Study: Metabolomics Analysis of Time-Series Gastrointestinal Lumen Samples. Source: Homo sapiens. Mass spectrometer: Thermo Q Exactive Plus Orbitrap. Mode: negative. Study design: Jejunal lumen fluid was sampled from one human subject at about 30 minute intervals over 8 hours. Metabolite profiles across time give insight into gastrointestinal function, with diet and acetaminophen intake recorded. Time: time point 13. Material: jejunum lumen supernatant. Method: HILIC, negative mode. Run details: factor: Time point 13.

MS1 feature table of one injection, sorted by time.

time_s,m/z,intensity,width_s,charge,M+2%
364,114.029,1.2e5,7,-,-
364,218.103,2.6e5,3,1,-
365,510.251,2.3e5,3,1,-
365,657.330,1.1e5,3,1,-
365,473.144,6.9e5,4,1,4
365,368.133,4.8e5,3,1,-
365,414.139,2.6e5,3,1,-
365,287.611,1.2e5,3,-,-
365,441.175,1.2e5,2,1,-
365,324.024,1.0e5,4,-,-
366,363.080,3.4e5,2,-,-
366,277.024,3.2e5,2,-,-
366,463.090,1.3e5,4,-,-
366,549.146,4.3e5,3,1,5
367,180.051,4.2e5,3,1,-
367,465.248,2.6e5,3,1,-
367,413.275,2.1e5,2,1,-
367,699.379,9.9e4,2,1,-
367,142.024,7.3e5,4,-,-
367,721.364,2.5e5,2,-,-
368,132.866,4.6e5,6,-,-
368,272.088,1.8e5,3,-,-
368,293.087,2.1e5,4,1,-
368,116.927,1.9e5,8,-,-
368,362.156,1.2e5,3,2,-
368,226.082,1.1e5,3,-,-
368,339.092,1.1e5,5,-,-
368,594.363,2.6e5,2,1,-
368,226.048,2.0e5,3,-,-
368,236.076,2.0e5,3,-,-
368,179.055,1.6e5,10,-,-
368,217.028,9.6e4,7,-,-
368,329.063,9.5e4,3,-,-
368,269.066,9.4e4,5,-,-
369,132.866,4.7e5,3,-,-
369,229.071,3.4e5,4,1,-
369,117.054,1.5e5,3,-,-
369,243.050,2.3e5,7,-,-
369,443.154,1.7e5,3,1,-
370,159.028,3.6e5,6,1,-
370,215.031,3.1e5,7,1,-
370,228.049,1.1e5,3,-,-
370,232.930,1.0e5,40,-,-
370,443.191,2.7e5,3,1,-
370,275.103,1.7e5,4,1,-
370,167.037,1.2e5,3,-,-
370,595.385,1.1e5,2,1,-
370,421.187,1.1e5,3,1,-
370,553.227,9.6e4,3,1,-
371,480.295,2.2e5,3,1,-
371,263.627,1.0e5,3,2,-
372,363.164,1.6e5,2,2,-
372,495.294,1.4e5,3,1,-
372,493.243,6.3e5,2,1,-
372,337.092,5.2e5,6,1,-
372,132.866,4.6e5,2,-,-
372,241.071,4.0e5,3,1,-
372,279.147,2.8e5,3,1,34
372,191.055,2.6e5,25,-,-
372,487.349,2.2e5,2,1,-
372,116.927,1.7e5,4,-,-
372,173.044,1.6e5,25,-,-
372,60.792,1.3e5,3,-,-
372,262.619,1.2e5,2,-,-
372,284.124,9.9e4,2,-,-
373,187.940,3.2e5,41,-,-
373,263.079,2.4e5,2,-,-
373,471.281,2.2e5,2,-,-
373,455.213,2.0e5,2,-,-
373,595.212,1.7e5,2,-,-
373,312.108,1.1e5,2,-,-
373,467.190,1.0e5,2,-,-
373,191.018,1.6e5,8,-,-
374,832.410,1.1e5,2,-,-
374,572.325,1.2e5,5,-,-
374,510.280,1.2e5,1,-,-
374,652.333,1.1e5,2,-,-
375,692.411,3.8e5,3,1,-
375,461.559,1.4e5,3,-,-
375,116.328,5.2e5,3,-,-
375,500.277,2.7e5,2,-,-
375,564.226,2.2e5,2,-,-
375,467.065,2.0e5,2,-,-
375,116.576,1.6e5,3,-,-
375,215.008,1.6e5,2,-,-
376,465.484,3.7e5,3,-,-
376,644.345,3.4e5,1,-,-
376,287.611,3.3e5,2,-,-
377,514.058,3.0e5,4,-,-
377,526.246,2.5e5,3,-,-
377,262.619,2.0e5,2,-,-
377,122.084,1.8e5,2,-,-
377,517.508,1.5e5,1,-,-
377,514.071,7.3e5,3,-,-
377,128.821,6.2e5,3,-,-
377,128.824,2.7e5,2,-,-
377,446.289,1.5e5,3,-,-
378,514.496,6.1e5,3,-,-
378,496.272,1.3e5,3,-,-
378,100.932,2.9e5,3,-,-
378,75.007,9.6e4,22,-,-
379,91.002,7.8e5,4,-,-
379,284.970,1.7e5,2,-,-
379,160.840,1.0e5,2,-,-
379,132.866,4.6e5,3,-,-
379,269.066,2.2e5,3,-,-
379,162.838,1.2e5,2,-,-
380,443.286,1.9e5,2,-,-
380,224.055,1.3e5,3,-,-
380,464.477,9.4e4,6,-,-
380,185.044,3.0e5,7,1,-
380,157.035,2.4e5,20,-,-
380,288.619,1.6e5,2,2,-
380,142.024,1.5e5,10,-,-
380,340.223,1.3e5,9,1,-
381,261.087,2.6e5,4,1,-
381,328.161,1.4e5,2,2,-
381,257.066,1.3e5,8,-,-
381,312.108,1.0e5,3,-,-
381,512.267,7.7e5,2,1,-
381,154.035,1.0e5,18,-,-
382,448.305,2.8e5,19,1,-
382,316.166,1.9e5,3,1,-
382,531.260,1.8e5,3,1,-
382,132.065,1.7e5,3,-,-
382,528.763,1.2e5,2,-,-
382,667.344,1.2e5,3,1,-
382,291.145,1.1e5,2,-,-
382,264.625,9.6e4,2,2,-
382,550.244,9.6e4,4,1,-
382,184.079,2.3e5,3,1,-
383,431.228,3.2e5,6,1,-
383,132.866,4.7e5,3,-,-
383,425.276,2.0e5,3,1,-
383,285.097,1.2e5,4,-,-
384,89.023,6.4e5,29,1,-
384,170.995,1.8e5,4,-,-
384,216.086,3.4e5,8,1,-
384,199.060,3.3e5,8,1,7
384,275.113,2.3e5,19,-,-
384,387.202,1.5e5,2,1,-
384,369.107,1.4e5,18,-,-
384,336.108,9.7e4,3,1,-
385,267.073,4.7e5,3,1,-
385,288.609,1.5e5,4,2,-
385,576.229,9.4e4,3,-,-
385,61.987,1.2e5,6,-,-
385,757.271,2.0e5,3,1,15
385,441.123,1.1e5,4,1,-
386,519.076,1.6e5,2,1,-
386,129.018,1.2e5,8,-,-
386,128.034,1.1e5,4,-,-
386,215.055,1.1e5,8,-,-
386,439.207,4.9e5,2,1,-
386,500.267,4.1e5,2,1,-
386,215.031,1.3e5,15,-,-
386,397.208,1.2e5,2,1,-
387,261.127,7.1e5,3,1,5
387,200.055,2.3e5,9,-,-
387,233.065,1.3e5,26,-,-
387,522.238,1.1e5,2,1,-
387,235.081,1.0e5,7,-,-
387,567.316,9.8e4,3,1,-
388,289.616,3.4e5,2,2,-
388,498.288,1.9e5,3,1,-
388,600.227,1.3e5,2,1,-
388,636.298,1.0e5,2,1,-
388,283.102,1.0e5,4,-,-
388,162.838,9.9e4,2,-,-
388,160.840,9.4e4,3,-,-
388,462.285,2.8e5,3,1,-
389,530.278,2.3e5,2,1,-
389,203.066,1.6e5,3,-,-
389,348.192,1.5e5,4,1,-
389,329.063,1.0e5,4,1,-
390,187.940,3.3e5,31,-,-
390,339.092,1.8e5,4,1,-
390,61.987,1.2e5,4,-,-
390,182.027,3.8e5,3,1,-
390,331.066,3.1e5,3,1,-
390,217.034,1.2e5,29,-,-
390,467.263,2.3e5,3,1,-
391,555.170,5.2e5,2,1,6
391,100.932,3.1e5,4,-,-
391,210.076,2.1e5,3,1,-
391,405.223,4.9e5,5,1,5
391,446.111,1.1e5,3,1,-
392,191.018,2.1e5,28,-,-
392,359.000,9.8e4,3,-,-
392,295.051,6.3e5,4,1,38
392,100.932,3.1e5,1,-,-
392,322.070,1.7e5,4,1,-
392,462.175,1.4e5,2,1,-
392,232.930,1.2e5,30,-,-
392,327.062,1.0e5,3,-,-
392,627.185,4.1e5,4,1,7
392,353.997,1.1e5,3,1,-
392,64.768,1.1e5,3,-,-
392,425.192,1.7e5,6,1,-
393,140.984,9.3e4,4,-,-
394,334.122,3.1e5,3,1,-
394,553.300,2.5e5,2,1,-
394,381.048,2.2e5,3,1,-
394,441.118,1.8e5,2,1,-
394,443.154,1.7e5,2,1,-
394,115.919,1.2e5,13,-,-
394,522.282,1.2e5,2,1,-
395,549.146,3.5e5,3,1,6
395,363.080,1.9e5,2,-,-
395,302.150,7.2e5,3,1,-
395,435.187,1.0e5,3,1,-
396,565.300,4.2e5,2,1,6
396,112.984,3.3e5,31,-,-
396,481.243,2.4e5,2,1,-
396,520.266,2.7e5,2,1,-
397,496.267,1.6e5,2,1,-
397,129.018,1.6e5,24,-,-
397,249.123,9.5e4,2,-,-
397,611.378,4.5e5,2,1,8
397,142.024,4.0e5,2,-,-
397,253.071,1.5e5,5,-,-
397,193.035,1.4e5,3,-,-
397,187.023,1.4e5,7,-,-
398,140.009,3.1e5,2,-,-
398,189.029,1.8e5,3,1,-
398,97.003,1.6e5,2,-,-
399,599.319,2.9e5,2,1,-
399,115.919,1.4e5,9,-,-
399,142.024,6.0e5,3,1,-
399,574.323,3.7e5,3,1,7
399,266.089,3.1e5,3,1,-
399,97.003,2.5e5,2,-,-
399,116.927,2.3e5,16,-,-
399,566.136,1.1e5,4,-,-
399,457.081,7.3e5,3,1,2
399,140.009,4.0e5,2,1,-
399,100.932,3.4e5,13,-,-
399,440.250,2.1e5,4,1,-
399,229.033,1.7e5,4,-,-
399,396.092,1.5e5,7,1,-
400,530.278,9.3e4,2,1,-
400,597.303,1.5e5,2,1,-
400,144.922,9.8e4,33,-,-
400,166.016,4.4e5,1,-,-
400,235.071,2.0e5,4,1,-
401,229.071,3.3e5,4,1,-
401,462.176,3.0e5,3,1,-
401,505.264,3.6e5,2,1,6
402,595.287,1.4e5,2,1,-
402,314.208,3.7e5,3,1,-
402,350.184,1.5e5,3,1,34
402,395.061,3.5e5,4,1,4
402,411.260,2.5e5,4,1,-
402,658.325,1.0e5,2,1,-
403,411.075,5.6e5,7,1,-
403,227.103,3.1e5,4,1,-
403,387.071,3.0e5,2,1,-
403,201.087,1.9e5,5,1,-
403,363.164,4.6e5,3,2,-
404,660.341,2.3e5,2,1,10
404,183.034,9.6e4,7,-,-
404,259.075,4.0e5,3,1,4
404,159.028,3.4e5,4,-,-
405,115.919,1.5e5,13,-,-
405,227.055,1.1e5,14,-,-
405,139.025,2.2e5,6,-,-
405,213.039,1.6e5,4,1,-
405,567.316,1.3e5,2,1,-
406,494.311,3.6e5,2,1,6
406,300.192,1.5e5,2,1,-
406,314.208,2.8e5,3,1,-
406,61.987,1.4e5,16,-,-
407,183.015,3.2e5,4,-,-
407,327.134,2.0e5,5,1,-
407,217.070,1.0e5,25,-,-
408,485.165,3.7e5,3,1,5
408,578.318,3.0e5,2,1,7
408,448.160,2.3e5,2,1,-
408,261.127,1.3e5,2,-,-
408,241.071,9.4e4,6,1,-
409,261.891,1.3e5,2,-,-
409,259.815,5.0e5,3,-,-
409,193.814,1.9e5,2,-,-
409,94.923,1.9e5,1,-,-
409,219.844,1.4e5,3,-,-
409,256.821,1.3e5,2,-,-
409,253.826,1.1e5,3,-,-
409,132.866,7.0e5,28,-,-
409,205.838,2.9e5,2,-,-
409,207.835,2.5e5,2,-,-
409,221.902,2.5e5,3,-,-
409,289.056,2.5e5,5,1,-
409,493.145,2.1e5,2,-,-
409,247.081,1.3e5,13,-,-
409,185.044,1.3e5,3,-,-
409,215.081,1.2e5,2,-,-
409,177.912,1.1e5,3,-,-
409,169.833,1.0e5,3,-,-
409,258.818,9.8e4,3,-,-
409,167.835,9.8e4,2,-,-
409,366.144,9.3e4,3,-,-
410,509.274,4.5e5,2,1,-
410,153.867,4.3e5,3,-,-
410,134.863,4.0e5,34,-,-
410,515.118,3.9e5,3,1,-
410,271.081,3.5e5,20,1,-
410,403.078,3.0e5,2,1,36
410,353.087,2.9e5,3,1,-
410,70.944,2.9e5,2,-,-
410,511.290,2.8e5,2,1,-
410,155.864,2.7e5,3,-,-
410,366.082,2.4e5,2,-,-
410,545.251,1.7e5,2,-,-
410,402.121,1.4e5,2,1,31
410,237.039,1.4e5,3,-,-
410,369.107,1.4e5,3,-,-
410,395.097,1.3e5,3,-,-
410,487.123,1.2e5,3,1,-
410,311.076,1.1e5,3,-,-
410,509.239,1.1e5,2,1,-
410,213.050,1.1e5,2,-,-
410,433.112,1.0e5,3,-,-
410,259.081,9.7e4,4,-,-
410,289.092,9.7e4,3,-,-
410,191.055,6.3e5,3,1,9
410,210.930,6.0e5,2,-,-
410,94.923,5.9e5,3,-,-
410,185.030,5.8e5,3,1,28
410,162.841,3.5e5,2,-,-
410,164.838,3.4e5,3,-,-
410,391.207,3.0e5,3,1,-
410,72.942,2.2e5,2,-,-
410,354.108,1.8e5,3,-,-
410,157.035,1.8e5,2,-,-
410,159.844,1.6e5,3,-,-
410,166.834,1.6e5,2,-,-
410,286.911,1.6e5,2,-,-
410,396.091,1.5e5,3,1,-
410,215.031,1.4e5,3,-,-
410,139.997,1.3e5,3,-,-
410,329.063,1.3e5,2,-,-
410,229.040,1.2e5,2,-,-
410,178.049,1.1e5,3,-,-
410,140.009,1.1e5,3,-,-
410,75.007,1.1e5,13,-,-
410,209.933,1.0e5,2,-,-
410,309.085,9.3e4,2,-,-
411,368.096,1.2e5,2,-,-
411,332.124,9.4e4,3,-,-
412,72.942,2.1e5,5,-,-
412,480.295,1.4e5,3,1,-
412,236.078,1.2e5,3,-,-
412,329.126,2.4e5,2,1,24
413,80.973,5.6e5,2,-,-
413,82.970,2.7e5,3,-,-
414,70.944,2.5e5,5,-,-
414,82.953,2.5e5,4,-,-
414,265.132,1.8e5,3,-,-
414,277.122,1.8e5,2,-,-
414,172.956,1.6e5,3,-,-
414,521.321,1.4e5,2,-,-
414,204.029,1.2e5,3,-,-
414,358.176,1.0e5,4,1,-
414,194.905,1.0e5,1,-,-
414,236.928,1.0e5,2,-,-
414,314.643,9.9e4,3,-,-
414,513.232,9.4e4,2,1,-
415,337.092,7.4e5,3,1,-
415,191.055,6.6e5,3,1,8
415,94.923,6.4e5,3,-,-
415,182.031,6.1e5,3,1,-
415,132.866,5.7e5,2,-,-
415,210.930,5.6e5,1,-,-
415,153.867,5.1e5,4,-,-
415,353.087,4.6e5,3,1,-
415,271.081,4.5e5,7,1,-
415,173.044,3.8e5,3,-,-
415,495.222,3.0e5,2,1,-
415,155.864,2.9e5,4,-,-
415,161.841,2.2e5,3,-,-
415,391.208,2.1e5,2,1,-
415,448.305,2.1e5,3,1,-
415,366.082,2.1e5,3,-,-
415,503.191,1.6e5,2,1,-
415,237.039,1.5e5,3,-,-
415,395.097,1.5e5,3,-,-
415,307.028,1.5e5,2,-,-
415,166.833,1.5e5,4,-,-
415,249.061,1.4e5,2,-,-
415,215.032,1.4e5,3,-,-
415,311.076,1.3e5,2,-,-
415,286.911,1.3e5,1,-,-
415,567.316,1.2e5,2,1,-
415,96.968,1.1e5,2,-,-
415,96.920,1.1e5,3,-,-
415,135.893,1.1e5,10,-,-
415,396.091,1.1e5,3,-,-
415,335.076,1.1e5,3,-,-
415,627.374,1.1e5,2,-,-
415,288.908,1.0e5,1,-,-
